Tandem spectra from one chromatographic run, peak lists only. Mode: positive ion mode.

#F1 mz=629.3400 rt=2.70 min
481.3688=0.48 / 482.1595=0.43 / 531.1188=1.00 / 579.4221=0.95 / 580.8771=0.49 /
610.3075=0.90 / 611.2607=0.94 / 619.2430=0.49 / 619.9009=0.68 / 620.7899=0.51

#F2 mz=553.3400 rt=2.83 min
244.0496=0.08 / 326.1680=1.00 / 455.2852=0.16 / 495.1686=0.15 / 503.9937=0.35 /
521.3568=0.09 / 526.2944=0.10 / 535.1384=0.23 / 536.1003=0.22 / 544.3417=0.86

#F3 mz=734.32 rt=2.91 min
457.0851=0.11 / 475.3628=0.16 / 504.1222=0.23 / 552.1569=0.11 / 570.3004=0.62 /
588.2771=1.00 / 684.8917=0.13 / 715.6378=0.15 / 716.3843=0.44 / 724.9532=0.14

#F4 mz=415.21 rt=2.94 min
284.1460=0.09 / 286.2299=0.10 / 302.1227=0.07 / 327.0063=1.00 / 344.7958=0.61 /
358.1922=0.06 / 369.0199=0.10 / 397.2069=0.19 / 399.3041=0.07 / 406.7852=0.07

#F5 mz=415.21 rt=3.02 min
284.2404=0.04 / 286.3036=0.04 / 302.0949=0.06 / 327.0166=1.00 / 344.8369=0.27 /
350.4007=0.04 / 369.2699=0.12 / 397.0446=0.15 / 399.2161=0.05 / 405.9226=0.20

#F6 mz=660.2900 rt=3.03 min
391.1987=0.64 / 513.3171=0.63 / 528.1827=0.30 / 610.2478=0.42 / 611.0151=0.36 /
616.4064=0.45 / 641.3097=0.58 / 642.2948=1.00 / 643.2857=0.43 / 650.6396=0.32

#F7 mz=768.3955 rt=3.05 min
442.1912=0.12 / 443.2708=0.19 / 637.2777=0.21 / 670.2926=1.00 / 718.6932=0.40 /
719.5834=0.26 / 724.4148=0.10 / 750.4302=0.22 / 753.6300=0.11 / 758.8790=0.11

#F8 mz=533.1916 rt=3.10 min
405.1196=0.35 / 418.3126=0.29 / 437.2502=0.39 / 460.2821=0.28 / 485.1477=0.51 /
501.5324=0.36 / 515.4380=0.66 / 516.2897=1.00 / 517.3199=0.28 / 524.6963=0.38

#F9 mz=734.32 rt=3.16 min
346.0925=0.16 / 358.2906=0.15 / 457.0705=0.15 / 475.2680=0.16 / 504.2714=0.13 /
552.2869=0.10 / 570.1768=0.79 / 588.2123=1.00 / 698.3722=0.10 / 716.4432=0.23

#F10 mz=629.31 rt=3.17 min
384.2436=0.26 / 482.3168=0.53 / 496.9415=0.33 / 522.2992=0.33 / 531.3741=0.78 /
579.4910=1.00 / 610.3768=0.77 / 611.3324=0.76 / 619.1945=0.64 / 620.1622=0.41

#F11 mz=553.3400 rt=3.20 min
244.1658=0.07 / 326.1888=1.00 / 455.2188=0.09 / 494.9751=0.08 / 503.6873=0.18 /
521.4729=0.09 / 535.2982=0.12 / 536.1495=0.09 / 544.1174=0.41 / 544.8773=0.11

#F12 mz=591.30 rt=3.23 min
258.2319=0.33 / 332.0978=0.95 / 350.3370=0.28 / 474.1549=0.30 / 475.1737=0.97 /
477.1986=0.26 / 572.3287=0.40 / 573.2943=1.00 / 574.2686=0.29 / 582.1425=0.56

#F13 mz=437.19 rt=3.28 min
303.1411=1.00 / 349.3599=0.10 / 388.1291=0.08 / 391.2037=0.06 / 393.1367=0.07 /
407.3544=0.13 / 418.2876=0.10 / 419.4141=0.16 / 427.8308=0.09 / 428.4481=0.08

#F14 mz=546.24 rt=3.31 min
332.1485=0.26 / 346.3117=0.10 / 444.1025=0.11 / 487.5771=0.18 / 496.4373=1.00 /
497.3070=0.21 / 527.4127=0.09 / 528.2598=0.16 / 536.5338=0.13 / 537.4788=0.10

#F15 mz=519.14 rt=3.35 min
372.1870=0.27 / 387.0870=0.39 / 390.2349=0.27 / 419.2672=0.45 / 469.7578=0.29 /
500.2442=0.49 / 501.2159=1.00 / 502.2922=0.48 / 509.5612=0.58 / 510.4558=0.39

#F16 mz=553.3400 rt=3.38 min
229.1912=0.06 / 326.1915=1.00 / 455.1867=0.15 / 503.7523=0.22 / 504.3704=0.09 /
521.5087=0.09 / 535.2867=0.22 / 536.4068=0.06 / 544.1769=0.41 / 544.8041=0.08

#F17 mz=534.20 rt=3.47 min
405.2955=0.28 / 419.2574=0.20 / 437.3708=0.21 / 485.1208=0.59 / 485.8762=0.22 /
501.3178=0.27 / 515.5492=0.43 / 516.3590=1.00 / 524.1517=0.18 / 524.9563=0.54

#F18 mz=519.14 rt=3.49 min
369.2865=0.19 / 372.1380=0.18 / 387.2853=0.30 / 390.3965=0.27 / 419.2686=0.31 /
469.9073=0.22 / 500.5862=0.30 / 501.3420=1.00 / 502.3442=0.54 / 510.1554=0.43

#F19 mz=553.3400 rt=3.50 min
326.2146=1.00 / 439.1355=0.07 / 455.1648=0.16 / 495.4736=0.10 / 504.0413=0.30 /
520.6714=0.07 / 521.5356=0.11 / 535.2931=0.20 / 536.2096=0.16 / 544.2728=0.68

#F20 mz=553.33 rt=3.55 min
326.1933=1.00 / 430.9959=0.07 / 455.3035=0.13 / 495.4368=0.07 / 503.8806=0.23 /
520.7401=0.07 / 521.4756=0.09 / 535.3903=0.14 / 544.1565=0.52 / 544.8481=0.09

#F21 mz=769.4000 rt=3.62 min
639.8824=0.30 / 671.4764=0.99 / 719.6598=0.26 / 720.7748=1.00 / 739.3076=0.30 /
750.2313=0.23 / 751.3424=0.81 / 752.0134=0.30 / 752.6542=0.35 / 760.8040=0.29

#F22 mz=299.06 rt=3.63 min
150.9875=0.30 / 151.9593=0.54 / 168.9723=0.22 / 170.0633=0.79 / 211.0798=0.33 /
234.9801=0.23 / 271.1814=0.30 / 281.1248=1.00 / 282.0934=0.20 / 289.9090=0.20

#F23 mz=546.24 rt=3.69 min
243.0770=0.06 / 332.2428=0.24 / 346.0980=0.08 / 444.0507=0.06 / 487.5654=0.11 /
496.5778=1.00 / 527.2797=0.10 / 528.3274=0.13 / 536.2489=0.06 / 537.0929=0.12

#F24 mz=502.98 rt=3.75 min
240.0404=0.75 / 245.0153=0.43 / 351.2227=0.72 / 369.1024=0.75 / 387.1227=0.24 /
453.2827=0.83 / 484.2528=0.89 / 485.1812=1.00 / 486.2487=0.31 / 493.3551=0.26

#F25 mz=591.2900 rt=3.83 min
258.1390=0.31 / 332.0995=0.81 / 350.2094=0.35 / 474.2184=0.28 / 475.1204=0.73 /
517.8032=0.30 / 572.3002=0.31 / 573.2985=1.00 / 574.2605=0.29 / 582.4395=0.38

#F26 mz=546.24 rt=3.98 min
332.1986=0.47 / 444.1622=0.17 / 487.0803=0.23 / 487.8742=0.24 / 496.2720=1.00 /
496.9405=0.83 / 527.3429=0.20 / 528.2244=0.35 / 536.5068=0.34 / 537.4158=0.18

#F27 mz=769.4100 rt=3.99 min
670.5859=0.46 / 671.4462=0.99 / 712.3771=0.66 / 713.2330=0.40 / 720.0432=0.53 /
720.8851=1.00 / 725.2317=0.62 / 740.5327=0.55 / 751.1904=0.63 / 752.4435=0.59

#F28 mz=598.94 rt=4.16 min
383.2290=0.31 / 501.2438=1.00 / 549.2882=0.38 / 554.3246=0.30 / 566.2979=0.26 /
576.4414=0.26 / 580.2258=0.40 / 581.2507=0.71 / 582.2484=0.60 / 589.3229=0.31

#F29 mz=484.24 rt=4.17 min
226.9519=0.22 / 240.2291=0.19 / 245.1095=0.08 / 351.2568=0.39 / 355.3388=0.09 /
369.1249=1.00 / 435.7541=0.07 / 451.3707=0.14 / 466.2596=0.35 / 476.0493=0.11

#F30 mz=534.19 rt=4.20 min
387.3720=0.22 / 405.1895=0.19 / 433.0153=0.18 / 437.3000=0.18 / 485.3611=0.36 /
498.1798=0.21 / 515.2638=0.21 / 516.1987=1.00 / 517.1788=0.32 / 525.4106=0.25

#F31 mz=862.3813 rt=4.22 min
358.2157=0.13 / 585.2383=0.16 / 586.2091=0.63 / 603.3860=0.16 / 698.2886=0.58 /
699.2474=0.51 / 716.2964=0.49 / 812.7550=0.19 / 844.2745=1.00 / 845.3699=0.16

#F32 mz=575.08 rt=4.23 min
462.1877=0.88 / 476.2288=0.55 / 477.2110=1.00 / 525.2118=0.63 / 526.3072=0.44 /
530.3470=0.34 / 556.2700=0.70 / 557.2807=0.78 / 558.3266=0.62 / 565.5587=0.60

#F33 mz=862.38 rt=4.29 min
586.2521=0.51 / 681.3301=0.18 / 698.3979=0.37 / 699.3252=0.45 / 716.3044=0.41 /
812.4830=0.31 / 813.2788=0.19 / 843.6813=0.25 / 844.4492=1.00 / 845.5311=0.18

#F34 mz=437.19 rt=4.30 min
303.1035=1.00 / 349.2449=0.06 / 377.2676=0.05 / 379.3499=0.07 / 387.8024=0.06 /
392.3586=0.22 / 393.1663=0.14 / 407.1966=0.08 / 419.2389=0.15 / 428.1467=0.06

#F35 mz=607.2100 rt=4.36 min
213.0547=0.50 / 376.1224=0.45 / 395.0982=0.85 / 475.2460=1.00 / 557.2695=0.32 /
562.2812=0.46 / 563.2534=0.42 / 588.2359=0.94 / 589.3146=0.43 / 597.8062=0.42

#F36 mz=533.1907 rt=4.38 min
387.1868=0.27 / 405.2118=0.36 / 468.9212=0.26 / 484.5161=0.28 / 485.2730=0.33 /
515.2251=0.65 / 516.2183=1.00 / 517.1331=0.27 / 524.6421=0.82 / 525.5544=0.55

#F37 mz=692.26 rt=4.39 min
571.4845=0.14 / 594.2338=0.11 / 601.0040=0.08 / 619.2192=0.08 / 634.1710=0.08 /
634.9595=0.22 / 643.2126=1.00 / 643.8842=0.38 / 674.4553=0.19 / 683.2317=0.11

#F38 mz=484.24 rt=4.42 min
222.1503=0.06 / 227.1158=0.18 / 240.1389=0.17 / 244.1855=0.06 / 351.2361=0.47 /
369.1308=1.00 / 462.1580=0.06 / 466.2154=0.22 / 467.1188=0.10 / 475.9530=0.10

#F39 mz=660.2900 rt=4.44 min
391.1597=0.70 / 513.2063=0.60 / 561.2769=0.36 / 610.5148=1.00 / 611.7062=0.42 /
616.5385=0.37 / 641.3060=0.77 / 642.3451=0.99 / 643.4675=0.48 / 650.4526=0.51

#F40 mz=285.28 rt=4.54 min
102.9734=0.11 / 155.9418=0.26 / 187.1550=0.13 / 201.2126=0.11 / 215.1458=0.13 /
229.2522=0.11 / 239.1302=0.12 / 249.0814=0.11 / 267.0991=0.78 / 268.9947=1.00

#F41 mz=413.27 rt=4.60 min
188.9643=0.11 / 284.1819=0.20 / 300.2292=0.13 / 301.2088=1.00 / 364.0686=0.15 /
368.1981=0.13 / 369.3665=0.15 / 390.9508=0.15 / 395.2054=0.53 / 404.0164=0.23

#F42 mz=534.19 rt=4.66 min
369.3201=0.16 / 405.3335=0.21 / 419.2220=0.17 / 478.1873=0.13 / 485.0589=0.43 /
512.4923=0.12 / 515.4935=0.25 / 516.2659=1.00 / 517.3274=0.12 / 525.1105=0.35

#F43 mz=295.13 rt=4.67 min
119.9626=0.12 / 129.0005=0.02 / 135.9955=0.05 / 165.9956=1.00 / 207.0593=0.39 /
208.9150=0.04 / 224.9759=0.19 / 249.1169=0.03 / 277.1115=0.09 / 278.1806=0.07

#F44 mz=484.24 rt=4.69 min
227.1068=0.28 / 240.1145=0.14 / 244.2785=0.08 / 333.0749=0.07 / 351.1953=0.40 /
369.2802=1.00 / 371.2355=0.09 / 440.4379=0.08 / 466.3181=0.22 / 467.2379=0.09

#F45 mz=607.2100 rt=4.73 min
213.1692=0.30 / 245.0642=0.21 / 395.2454=0.74 / 475.1407=1.00 / 557.5166=0.25 /
562.3771=0.38 / 588.2769=0.84 / 589.3491=0.64 / 590.3220=0.20 / 597.9102=0.22

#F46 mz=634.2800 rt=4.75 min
260.0912=0.17 / 374.2593=0.12 / 389.2758=0.09 / 451.1093=0.11 / 469.1021=0.60 /
470.1542=0.13 / 487.1406=1.00 / 597.2187=0.14 / 615.1633=0.58 / 616.2656=0.20

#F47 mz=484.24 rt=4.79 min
222.0665=0.08 / 227.0764=0.19 / 240.1254=0.20 / 244.1310=0.07 / 351.1491=0.50 /
355.2846=0.12 / 369.1843=1.00 / 435.7775=0.06 / 466.0941=0.30 / 467.2257=0.06

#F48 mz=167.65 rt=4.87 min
94.9673=0.54 / 96.0217=0.02 / 119.9981=0.16 / 121.0648=1.00 / 122.9713=0.26 /
123.9224=0.02 / 139.0652=0.05 / 140.0151=0.03 / 148.9476=0.27 / 149.8574=0.09

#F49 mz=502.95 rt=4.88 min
222.1413=0.23 / 240.2171=0.88 / 245.0988=0.39 / 351.2481=0.69 / 369.2240=0.98 /
387.1957=0.25 / 453.2726=0.90 / 484.2428=1.00 / 485.2695=0.94 / 493.6972=0.34

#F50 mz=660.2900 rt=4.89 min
391.1087=0.75 / 513.2301=0.67 / 528.3318=0.40 / 610.2248=0.43 / 611.1624=0.43 /
615.6332=0.42 / 616.4067=0.72 / 641.3018=0.63 / 642.2248=1.00 / 643.2623=0.32

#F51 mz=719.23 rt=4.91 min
346.2475=0.22 / 474.1820=0.62 / 572.1609=0.11 / 603.3950=0.15 / 621.1807=1.00 /
669.8706=0.22 / 670.4856=0.08 / 684.2999=0.15 / 701.1888=0.27 / 702.3907=0.14

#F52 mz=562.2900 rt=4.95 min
263.1644=0.86 / 430.7094=0.25 / 447.8142=0.37 / 472.2164=0.25 / 504.3922=0.20 /
512.5500=1.00 / 543.3308=0.47 / 544.3073=0.73 / 552.6201=0.54 / 553.4296=0.84

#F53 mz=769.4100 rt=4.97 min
355.2553=0.24 / 671.3088=1.00 / 692.5845=0.18 / 710.9966=0.28 / 719.7203=0.41 /
720.6523=0.58 / 740.5254=0.37 / 750.8209=0.38 / 751.5354=0.42 / 752.4656=0.28

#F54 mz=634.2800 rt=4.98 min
260.2303=0.16 / 356.1748=0.11 / 374.1988=0.16 / 451.0010=0.12 / 469.1073=0.76 /
487.1373=1.00 / 597.1603=0.13 / 615.2430=0.84 / 616.2982=0.18 / 617.3680=0.11

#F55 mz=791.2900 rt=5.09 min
509.0089=0.25 / 510.2271=0.72 / 528.2316=1.00 / 608.1631=0.67 / 626.1309=0.76 /
659.4203=0.36 / 675.3685=0.26 / 692.7946=0.34 / 693.4208=0.42 / 773.3955=0.36

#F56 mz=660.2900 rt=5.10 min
391.2389=0.69 / 512.4700=0.34 / 513.3254=0.65 / 528.2946=0.46 / 610.4252=0.74 /
611.5516=0.78 / 615.4597=0.38 / 616.3807=0.69 / 641.3103=0.84 / 642.3408=1.00

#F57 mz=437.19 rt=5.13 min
303.1918=1.00 / 327.7788=0.11 / 388.1910=0.07 / 392.2393=0.22 / 393.3227=0.11 /
397.1835=0.08 / 401.1874=0.11 / 419.4299=0.17 / 420.3896=0.08 / 427.7654=0.19

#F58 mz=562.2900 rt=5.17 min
263.1379=1.00 / 319.2765=0.21 / 431.1011=0.31 / 447.5410=0.32 / 512.2841=0.41 /
513.0636=0.34 / 543.3657=0.23 / 544.3312=0.39 / 553.1449=0.83 / 553.8088=0.35

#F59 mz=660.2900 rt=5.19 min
391.1699=0.65 / 513.1725=0.38 / 528.5497=0.24 / 545.2969=0.31 / 546.3623=0.32 /
610.5293=1.00 / 611.3402=0.48 / 616.3361=0.61 / 641.2570=0.68 / 642.2456=0.74

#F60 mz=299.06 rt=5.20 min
151.0223=0.25 / 152.0414=0.44 / 169.9893=0.78 / 210.9807=0.32 / 271.0869=0.51 /
280.2927=0.26 / 281.1066=1.00 / 282.0558=0.24 / 283.0822=0.23 / 290.0339=0.20

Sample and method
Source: Glutamicibacter arilaitensis and Penicillium sp.
MS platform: LTQ FT
Preparation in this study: Cultures on cheese curd medium extracted with butanol:acid or methanol; LC-MS/MS on an LTQ FT instrument.
Method: LTQ FT, LC-MS/MS
Strain: G. arilaitensis JB182 with Penicillium sp. 12
Medium: cheese curd medium
Extract: methanol
Title: Interkingdom Microbial Interactions from Bayley Hazen Blue Cheese
